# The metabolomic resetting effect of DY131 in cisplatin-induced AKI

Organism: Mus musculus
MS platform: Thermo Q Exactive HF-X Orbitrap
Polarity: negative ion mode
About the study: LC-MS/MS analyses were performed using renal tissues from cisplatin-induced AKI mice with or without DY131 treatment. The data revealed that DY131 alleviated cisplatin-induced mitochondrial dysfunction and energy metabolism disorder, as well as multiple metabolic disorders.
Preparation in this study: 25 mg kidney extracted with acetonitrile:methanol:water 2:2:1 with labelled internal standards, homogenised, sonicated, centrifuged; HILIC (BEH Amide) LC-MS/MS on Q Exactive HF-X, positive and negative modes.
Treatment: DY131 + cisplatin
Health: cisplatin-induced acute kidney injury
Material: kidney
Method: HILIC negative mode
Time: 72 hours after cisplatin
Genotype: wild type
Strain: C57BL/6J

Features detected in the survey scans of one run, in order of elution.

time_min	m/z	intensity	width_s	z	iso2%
1.48	892.607	2.0e5	15	1	-
1.48	258.044	1.5e5	13	-	-
1.48	136.942	1.5e5	62	-	-
1.48	802.595	6.9e4	7	-	-
1.49	110.043	6.1e4	7	-	-
1.52	227.014	3.1e4	4	-	-
1.55	308.099	2.3e5	9	-	-
1.55	792.576	7.6e4	8	-	-
1.55	109.941	5.7e4	10	-	-
1.55	195.051	5.3e4	6	-	-
1.55	107.035	5.2e4	7	-	-
1.55	825.583	5.0e4	10	-	-
1.57	296.082	2.3e5	9	-	-
1.58	211.047	9.6e4	13	-	-
1.58	451.089	5.4e4	10	-	-
1.58	894.618	5.3e4	18	-	-
1.60	208.008	7.3e4	10	-	-
1.61	787.511	2.2e5	9	-	-
1.61	178.050	2.0e5	27	-	-
1.61	144.029	1.2e5	53	-	-
1.61	510.291	1.1e5	34	-	-
1.61	313.238	9.5e4	8	-	-
1.61	94.029	8.9e4	16	-	-
1.61	93.008	6.9e4	94	-	-
1.61	162.019	6.6e4	14	-	-
1.61	168.040	5.3e4	10	-	-
1.61	384.255	5.1e4	7	-	-
1.61	415.099	4.9e4	5	-	-
1.63	325.183	1.9e5	94	-	-
1.63	217.065	1.7e5	32	-	-
1.63	253.217	1.2e5	7	-	-
1.63	347.025	1.1e5	7	-	-
1.63	293.176	1.0e5	15	-	-
1.63	127.002	1.0e5	18	-	-
1.63	179.055	9.8e4	38	-	-
1.63	838.560	6.1e4	15	-	-
1.63	165.055	5.6e4	8	-	-
1.63	476.278	4.7e4	21	-	-
1.63	254.981	4.4e4	21	-	-
1.64	297.152	1.8e5	77	-	-
1.64	736.493	1.8e5	11	-	-
1.64	83.012	1.5e5	5	-	-
1.64	227.201	9.5e4	8	-	-
1.64	219.014	7.6e4	8	-	-
1.64	399.311	6.4e4	7	-	-
1.64	870.614	5.9e4	12	-	-
1.64	221.154	4.3e4	7	-	-
1.66	191.019	2.4e5	24	-	-
1.66	237.061	2.2e5	18	-	-
1.66	187.133	1.9e5	14	-	-
1.66	121.991	9.3e4	8	-	-
1.66	700.528	7.2e4	5	-	-
1.66	312.172	6.6e4	19	-	-
1.66	90.027	4.7e4	17	-	-
1.67	373.295	2.5e5	12	1	-
1.67	309.170	1.8e5	34	-	-
1.67	742.538	1.8e5	12	-	-
1.67	251.016	1.7e5	7	-	-
1.67	531.271	1.4e5	30	-	-
1.67	351.056	1.3e5	7	-	-
1.67	143.107	1.2e5	23	-	-
1.67	725.529	1.2e5	12	-	-
1.67	126.030	1.1e5	61	-	-
1.67	698.512	1.0e5	5	-	-
1.67	109.990	6.3e4	5	-	-
1.67	218.030	3.6e4	8	-	-
1.69	192.033	2.5e5	10	-	-
1.69	409.272	1.6e5	13	-	-
1.69	213.016	9.4e4	11	-	-
1.69	160.024	6.9e4	24	-	-
1.69	215.014	4.3e4	24	-	-
1.70	116.034	1.0e5	88	-	-
1.70	96.959	8.5e4	19	-	-
1.72	125.928	1.3e5	99	-	-
1.72	214.017	9.3e4	6	-	-
1.72	309.046	7.1e4	8	-	-
1.73	294.046	8.2e4	12	-	-
1.73	100.003	6.0e4	6	-	-
1.73	169.086	5.6e4	10	-	-
1.73	908.564	4.9e4	9	1	-
1.73	884.566	3.7e4	9	-	-
1.75	122.023	6.9e4	13	-	-
1.78	224.059	6.9e4	13	-	-
1.78	172.024	5.1e4	16	-	-
1.79	173.117	9.0e4	19	-	-
1.79	177.979	6.0e4	28	-	-
1.79	219.014	2.7e4	13	-	-
1.79	170.008	2.7e4	5	-	-
1.81	109.941	6.1e4	15	-	-
1.81	804.610	3.8e4	8	-	-
1.82	216.014	3.9e4	20	-	-
1.82	327.056	3.7e4	8	-	-
1.84	161.045	9.3e4	68	-	-
1.84	329.030	5.4e4	15	-	-
1.84	185.117	3.4e4	14	-	-
1.85	331.077	9.9e4	5	-	-
1.85	156.000	5.5e4	15	-	-
1.87	117.927	3.8e4	6	-	-
1.87	193.008	2.8e4	13	-	-
1.88	401.083	3.1e4	5	-	-
1.90	170.996	7.2e4	5	-	-
1.90	127.014	5.5e4	20	-	-
1.90	263.043	5.5e4	6	-	-
1.91	279.101	1.9e5	17	-	-
1.91	96.008	1.3e5	64	-	-
1.91	244.137	1.3e5	27	-	-
1.91	184.061	1.1e5	9	-	-
1.91	313.086	4.5e4	17	-	-
1.91	233.154	3.1e4	26	-	-
1.93	827.598	7.4e4	52	-	-
1.93	215.013	2.7e4	10	-	-
1.94	284.267	3.1e4	8	-	-
1.96	187.036	6.8e4	7	-	-
1.96	249.152	3.3e4	14	-	-
1.96	467.084	2.1e4	14	-	-
1.97	437.074	5.2e4	15	-	-
1.99	165.054	8.6e4	9	-	-
1.99	250.144	4.1e4	16	-	-
2.00	166.993	1.4e5	57	-	-
2.00	195.086	6.6e4	8	-	-
2.00	824.579	4.9e4	13	-	-
2.00	197.031	4.1e4	8	-	-
2.00	280.236	3.6e4	10	-	-
2.00	298.156	3.2e4	11	-	-
2.00	387.253	3.0e4	7	-	-
2.02	242.175	2.3e5	10	1	-
2.02	164.020	1.4e5	61	-	-
2.02	183.004	3.0e4	15	-	-
2.03	160.039	4.3e4	7	-	-
2.03	219.175	2.4e4	7	-	-
2.05	768.545	1.3e5	39	-	-
2.06	103.980	6.8e4	49	-	-
2.06	235.973	3.1e4	4	-	-
2.08	208.985	4.0e4	14	-	-
2.09	149.968	6.7e4	27	-	-
2.09	109.941	5.9e4	7	-	-
2.09	92.024	5.8e4	42	-	-
2.09	828.609	3.8e4	11	-	-
2.09	891.593	2.7e4	7	-	-
2.11	96.975	1.4e5	5	-	-
2.12	91.029	3.2e4	19	-	-
2.14	804.611	4.9e4	10	-	-
2.15	122.032	8.2e4	6	-	-
2.15	838.559	6.5e4	8	-	-
2.15	870.618	4.6e4	17	-	-
2.15	210.149	4.3e4	29	-	-
2.15	282.251	3.7e4	10	-	-
2.18	165.018	7.9e4	15	-	-
2.18	110.024	5.9e4	10	-	-
2.18	213.112	5.4e4	24	-	-
2.18	192.052	4.3e4	7	-	-
2.20	172.035	1.7e5	9	-	-
2.20	381.078	3.0e4	10	-	-
2.21	93.972	1.2e5	16	-	-
2.21	126.030	7.4e4	29	-	-
2.23	215.041	1.1e5	8	-	-
2.23	820.600	7.6e4	20	-	-
2.23	156.000	7.5e4	39	-	-
2.23	483.116	7.4e4	20	-	-
2.23	225.149	7.2e4	59	-	-
2.23	118.013	6.5e4	24	-	-
2.23	698.512	5.6e4	36	-	-
2.23	339.199	5.4e4	66	-	-
2.23	158.060	3.4e4	15	-	-
2.25	157.122	1.6e5	69	-	-
2.25	846.620	1.0e5	20	-	-
2.25	173.117	7.9e4	15	-	-
2.26	80.964	9.6e4	29	-	-
2.26	306.065	3.8e4	12	-	-
2.28	250.056	6.1e4	29	-	-
2.29	278.052	1.7e5	15	-	-
2.29	86.024	1.1e5	97	-	-
2.29	253.031	9.2e4	35	-	-
2.29	485.112	5.2e4	9	-	-
2.31	802.595	1.5e5	34	1	-
2.31	130.013	1.4e5	42	-	-
2.31	326.187	5.0e4	49	-	-
2.31	293.051	3.6e4	9	-	-
2.32	238.075	5.8e4	11	-	-
2.32	760.491	3.2e4	6	-	-
2.34	845.610	2.0e5	43	-	-
2.34	736.492	1.0e5	36	-	-
2.34	279.035	8.3e4	15	-	-
2.34	275.052	7.5e4	25	-	-
2.34	261.007	6.5e4	9	-	-
2.34	254.175	3.5e4	9	-	-
2.34	930.572	3.5e4	12	-	-
2.34	701.531	3.5e4	5	-	-
2.34	310.174	3.5e4	8	-	-
2.35	261.025	6.1e4	13	-	-
2.35	283.083	5.3e4	23	-	-
2.37	511.303	6.5e4	21	-	-
2.37	199.169	4.5e4	13	-	-
2.38	122.023	7.2e4	11	-	-
2.40	83.024	1.3e5	64	-	-
2.40	191.978	1.1e5	13	-	-
2.40	741.526	9.9e4	37	-	-
2.40	803.599	7.9e4	12	-	-
2.40	364.052	7.5e4	28	-	-
2.40	381.078	3.8e4	12	-	-
2.40	208.985	3.7e4	5	-	-
2.41	468.859	6.4e4	13	-	-
2.41	265.056	5.8e4	15	-	-
2.41	182.002	3.3e4	6	-	-
2.41	253.217	3.0e4	10	-	-
2.43	322.114	4.1e4	11	-	-
2.44	164.001	1.7e5	12	-	-
2.44	144.001	5.7e4	7	-	-
2.44	100.011	4.9e4	8	-	-
2.46	97.039	8.6e4	10	-	-
2.46	94.029	6.5e4	13	-	-
2.46	605.405	3.2e4	5	-	-
2.46	351.056	3.1e4	11	-	-
2.46	196.010	2.8e4	4	-	-
2.47	226.012	1.7e5	41	-	-
2.47	154.036	1.0e5	23	-	-
2.47	700.527	5.9e4	41	-	-
2.47	474.850	4.7e4	10	-	-
2.47	165.055	3.1e4	7	-	-
2.49	790.562	1.2e5	15	1	-
2.49	472.852	1.0e5	14	-	-
2.49	743.542	9.5e4	19	-	-
2.49	179.037	8.4e4	27	-	-
2.49	180.029	3.6e4	5	-	-
2.50	714.506	1.4e5	20	-	-
2.50	470.855	1.4e5	15	-	-
2.50	182.012	1.3e5	8	-	-
2.50	330.046	6.8e4	24	-	-
2.50	174.011	6.6e4	21	-	-
2.50	716.520	4.9e4	18	-	-
2.52	136.942	1.4e5	25	-	-
2.52	121.991	6.9e4	9	-	-
2.52	324.077	4.5e4	21	-	-
2.52	718.538	3.7e4	15	-	-
2.55	169.017	3.6e4	5	-	-
2.55	167.118	3.3e4	8	-	-
2.55	484.275	2.9e4	8	-	-
2.56	715.512	7.3e4	24	-	-
2.56	228.009	6.5e4	35	-	-
2.56	437.074	5.3e4	17	-	-
2.58	257.077	2.2e5	5	-	-
2.58	156.990	1.4e5	31	-	-
2.58	256.191	9.7e4	5	-	-
2.58	248.079	6.6e4	8	-	-
2.59	226.996	1.8e5	17	-	-
2.59	254.015	1.2e5	15	-	-
2.59	251.078	7.6e4	9	-	-
2.59	276.036	6.8e4	23	-	-
2.59	103.980	6.3e4	16	-	-
2.59	239.077	4.0e4	6	-	-
2.59	499.246	3.8e4	17	-	-
2.61	112.003	1.9e5	6	-	-
2.61	299.098	1.3e5	7	-	-
2.61	84.008	1.2e5	22	-	-
2.61	121.998	1.1e5	5	-	-
2.61	228.993	7.0e4	5	-	-
2.62	765.504	2.4e5	12	-	-
2.62	71.013	2.3e5	11	-	-
2.62	323.088	1.8e5	12	-	-
2.62	202.090	1.1e5	5	-	-
2.62	192.050	8.8e4	8	-	-
2.62	172.024	6.1e4	24	-	-
2.62	258.025	4.7e4	25	-	-
2.64	783.517	2.3e5	21	1	-
2.64	737.476	7.9e4	7	-	-
2.64	235.973	7.4e4	29	-	-
2.64	226.144	6.7e4	13	-	-
2.64	157.991	6.7e4	7	-	-
2.65	234.061	9.0e4	11	-	-
2.65	81.952	6.1e4	10	-	-
2.69	236.105	7.0e4	20	-	-
2.70	872.582	2.4e5	5	-	-
2.70	112.050	2.0e5	13	-	-
2.70	936.575	1.2e5	5	1	-
2.70	250.144	8.1e4	16	-	-
2.71	187.087	1.8e5	17	-	-
2.71	267.108	1.8e5	8	-	-
2.71	271.075	7.2e4	13	-	-
2.73	138.969	5.7e4	9	-	-
2.73	91.029	5.6e4	6	-	-
2.73	206.154	5.5e4	30	-	-
2.74	228.160	1.3e5	10	-	-
2.74	169.007	7.8e4	8	-	-
2.74	93.033	7.7e4	14	-	-
2.74	92.024	5.0e4	13	-	-
2.76	244.975	2.3e5	11	-	-
2.76	810.506	9.3e4	4	-	-
2.76	308.098	7.1e4	7	-	-
2.76	185.081	3.6e4	4	-	-
2.77	529.256	2.5e5	6	-	-
2.77	245.093	2.2e5	8	-	-
2.77	533.287	1.1e5	4	-	-
2.80	326.197	4.3e4	6	-	-
2.82	143.107	9.2e4	4	-	-
2.82	303.232	4.4e4	4	-	-
2.83	822.566	1.9e5	5	1	-
2.83	726.543	1.7e5	7	-	-
2.83	85.003	1.3e5	11	-	-
2.83	479.277	1.0e5	14	-	-
2.83	302.918	1.0e5	5	-	-
2.83	300.920	9.0e4	4	-	-
2.83	142.050	6.1e4	5	-	-
2.85	114.018	1.9e5	48	-	-
2.85	828.610	1.8e5	4	-	-
2.85	154.036	8.7e4	9	-	-
2.85	224.165	6.0e4	4	-	-
2.86	128.034	1.8e5	21	-	-
2.86	497.287	1.0e5	6	-	-
2.88	191.978	1.5e5	27	-	-
2.89	469.100	7.1e4	9	-	-
2.91	1010.607	1.6e5	6	1	-
2.91	1008.593	1.1e5	4	-	-
2.91	73.028	7.9e4	4	-	-
2.91	144.029	6.1e4	12	-	-
2.92	319.078	1.5e5	4	-	-
2.92	204.066	1.5e5	11	-	-
2.92	289.067	1.4e5	5	-	-
2.92	747.480	1.2e5	4	-	-
2.92	126.030	1.0e5	16	-	-
2.94	115.039	2.5e5	19	-	-
2.94	355.089	1.7e5	6	-	-
2.94	333.094	1.7e5	5	-	-
2.94	420.053	1.7e5	6	-	-
2.94	378.116	1.3e5	6	-	-
2.94	434.104	1.1e5	4	-	-
2.94	394.038	7.8e4	5	-	-
2.95	347.072	2.2e5	6	-	-
2.95	164.034	2.1e5	6	-	-
2.95	455.179	1.5e5	5	-	-
2.95	286.068	9.8e4	4	-	-
2.95	103.980	6.5e4	15	-	-
2.97	765.505	8.0e4	6	-	-
2.97	172.024	7.5e4	11	-	-
2.97	593.369	7.4e4	8	-	-
2.97	81.021	6.6e4	5	-	-
2.98	136.942	1.2e5	12	-	-
3.00	401.050	2.1e5	5	-	-
3.00	410.087	1.1e5	5	-	-
3.00	96.959	1.0e5	7	-	-
3.00	161.044	7.9e4	5	-	-
3.01	592.864	8.9e4	7	-	-
3.04	100.003	1.4e5	19	-	-
3.04	770.531	1.1e5	5	-	-
3.06	233.005	2.0e5	8	-	-
3.06	168.913	1.5e5	5	-	-
3.06	373.098	1.5e5	4	-	-
3.07	794.542	1.3e5	10	-	-
3.07	840.530	1.1e5	5	-	-
3.10	327.180	2.2e5	20	-	-
3.10	123.901	1.5e5	10	-	-
3.13	107.035	1.2e5	9	-	-
3.13	241.011	1.0e5	9	-	-
3.16	339.115	2.4e5	5	-	-
3.16	845.630	2.3e5	11	1	-
3.18	385.222	2.1e5	4	-	-
3.18	132.867	2.1e5	13	-	-
3.18	217.065	1.4e5	4	-	-
3.18	162.841	1.3e5	5	-	-
3.18	164.838	9.8e4	5	-	-
3.18	201.033	7.2e4	5	-	-
3.18	183.005	6.1e4	7	-	-
3.19	123.948	1.7e5	4	-	-
3.19	133.013	1.3e5	8	-	-
3.19	72.942	1.1e5	5	-	-
3.19	397.179	7.6e4	3	-	-
3.21	125.945	1.6e5	4	-	-
3.21	70.945	1.5e5	4	-	-
3.21	329.482	7.4e4	4	-	-
3.21	165.836	6.8e4	5	-	-
3.21	166.834	5.1e4	4	-	-
3.22	236.092	2.5e5	5	-	-
3.22	359.186	1.1e5	5	-	-
3.22	843.615	5.1e4	4	-	-
3.24	149.044	1.6e5	4	-	-
3.24	847.643	1.5e5	10	1	-
3.24	248.092	1.4e5	19	-	-
3.24	249.124	1.4e5	4	-	-
3.24	230.024	6.8e4	5	-	-
3.24	826.549	5.4e4	4	-	-
3.25	228.009	2.0e5	6	-	-
3.25	168.913	1.5e5	5	-	-
3.25	128.034	1.3e5	10	-	-
3.25	325.184	1.2e5	14	-	-
3.25	255.047	8.6e4	4	-	-
3.25	194.955	8.2e4	6	-	-
3.25	204.033	6.7e4	12	-	-
3.27	137.939	2.0e5	6	-	-
3.27	178.050	6.9e4	5	-	-
3.27	144.029	6.9e4	13	-	-
3.27	74.024	4.6e4	4	-	-
3.28	371.207	2.5e5	5	-	-
3.28	112.039	2.4e5	15	-	-
3.28	85.028	1.4e5	6	-	-
3.28	253.092	1.4e5	5	-	-
3.28	297.152	9.0e4	16	-	-
3.28	207.024	7.3e4	5	-	-
3.28	606.379	7.1e4	6	-	-
3.28	125.034	6.8e4	24	-	-
3.28	283.083	5.6e4	11	-	-
3.28	140.034	5.5e4	7	-	-
